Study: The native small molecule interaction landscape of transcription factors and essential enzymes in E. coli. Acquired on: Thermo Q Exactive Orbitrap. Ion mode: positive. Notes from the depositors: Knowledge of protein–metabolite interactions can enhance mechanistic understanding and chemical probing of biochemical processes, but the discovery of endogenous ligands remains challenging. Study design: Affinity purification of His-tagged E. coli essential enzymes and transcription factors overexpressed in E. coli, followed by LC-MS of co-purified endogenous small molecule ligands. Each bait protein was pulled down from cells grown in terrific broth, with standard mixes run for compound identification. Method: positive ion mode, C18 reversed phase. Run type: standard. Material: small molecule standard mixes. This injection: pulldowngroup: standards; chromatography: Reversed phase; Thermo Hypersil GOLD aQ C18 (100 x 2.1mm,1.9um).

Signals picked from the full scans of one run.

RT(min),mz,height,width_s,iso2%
4.27,241.143,4.0e4,17,-
4.29,513.233,2.3e5,5,-
4.29,207.138,2.1e5,5,-
4.29,365.231,8.7e4,39,-
4.29,314.855,8.6e4,36,-
4.29,478.197,8.4e4,6,-
4.29,339.216,8.1e4,13,-
4.29,502.302,4.3e4,5,-
4.29,425.254,4.0e4,18,-
4.29,377.231,3.9e4,33,-
4.29,439.231,3.6e4,6,-
4.29,289.073,3.5e4,14,-
4.29,241.107,3.5e4,6,-
4.29,353.104,3.3e4,5,-
4.29,310.210,3.1e4,5,-
4.29,300.886,3.0e4,7,-
4.29,325.162,2.9e4,4,-
4.31,253.180,1.6e5,10,-
4.31,383.152,1.1e5,15,-
4.31,432.238,8.1e4,5,-
4.31,193.159,7.0e4,53,-
4.31,437.194,6.9e4,5,-
4.31,342.887,4.9e4,62,-
4.31,249.148,4.6e4,42,-
4.31,413.162,4.5e4,8,-
4.31,310.915,4.4e4,39,-
4.31,379.211,3.8e4,11,-
4.31,281.138,3.1e4,7,-
4.31,319.190,2.7e4,6,-
4.33,235.097,1.6e5,5,-
4.33,219.175,1.4e5,11,-
4.33,385.131,1.3e5,16,-
4.33,353.194,9.2e4,14,-
4.33,372.254,6.0e4,5,-
4.33,177.055,4.9e4,18,-
4.33,295.027,4.4e4,5,-
4.33,397.258,4.0e4,33,-
4.33,368.785,3.7e4,17,-
4.33,186.222,3.2e4,6,-
4.33,176.985,3.1e4,18,-
4.33,200.952,2.6e4,14,-
4.34,395.183,3.1e5,5,-
4.34,298.144,1.1e5,5,-
4.34,606.349,7.3e4,7,-
4.34,315.157,7.1e4,9,-
4.34,393.100,6.5e4,4,-
4.34,323.185,6.5e4,16,-
4.34,281.211,6.2e4,56,-
4.34,401.217,3.5e4,9,-
4.34,391.247,3.4e4,38,-
4.36,241.056,1.1e5,5,-
4.36,272.855,8.7e4,34,-
4.36,200.201,7.0e4,10,-
4.36,206.191,5.6e4,7,-
4.36,423.017,4.9e4,4,-
4.36,437.253,3.7e4,16,-
4.38,400.286,1.6e5,8,-
4.38,272.259,1.3e5,8,-
4.38,590.355,8.5e4,7,-
4.38,268.904,5.3e4,38,-
4.38,228.196,4.3e4,4,-
4.40,451.234,1.8e5,5,-
4.40,505.153,1.5e5,4,-
4.40,473.216,1.4e5,4,-
4.40,347.184,1.3e5,7,-
4.40,279.195,1.1e5,11,-
4.40,329.105,1.0e5,12,-
4.40,269.139,8.9e4,8,-
4.40,391.194,7.8e4,4,-
4.40,468.260,5.5e4,5,-
4.40,329.141,5.3e4,13,-
4.40,575.343,4.5e4,4,-
4.40,305.211,4.5e4,52,-
4.40,193.195,4.4e4,7,-
4.40,343.157,3.5e4,12,-
4.40,155.070,2.9e4,9,-
4.42,165.091,2.1e5,8,-
4.42,243.136,1.4e5,5,-
4.42,178.964,9.9e4,33,-
4.42,282.207,8.1e4,4,-
4.42,321.079,6.7e4,4,-
4.42,235.133,5.5e4,45,-
4.42,265.142,4.2e4,35,-
4.42,243.196,4.2e4,10,-
4.42,280.888,3.9e4,28,-
4.42,283.210,3.6e4,12,-
4.42,165.164,3.6e4,7,-
4.42,335.183,3.3e4,15,-
4.42,160.990,2.9e4,18,-
4.42,181.050,2.9e4,7,-
4.42,254.889,2.3e4,7,-
4.44,313.110,3.5e5,6,-
4.44,281.173,3.1e5,7,-
4.44,287.222,2.9e5,6,-
4.44,345.137,2.0e5,6,-
4.44,295.100,1.3e5,6,-
4.44,327.126,1.1e5,8,-
4.44,191.180,1.1e5,11,-
4.44,209.190,1.1e5,15,-
4.44,177.164,9.5e4,13,-
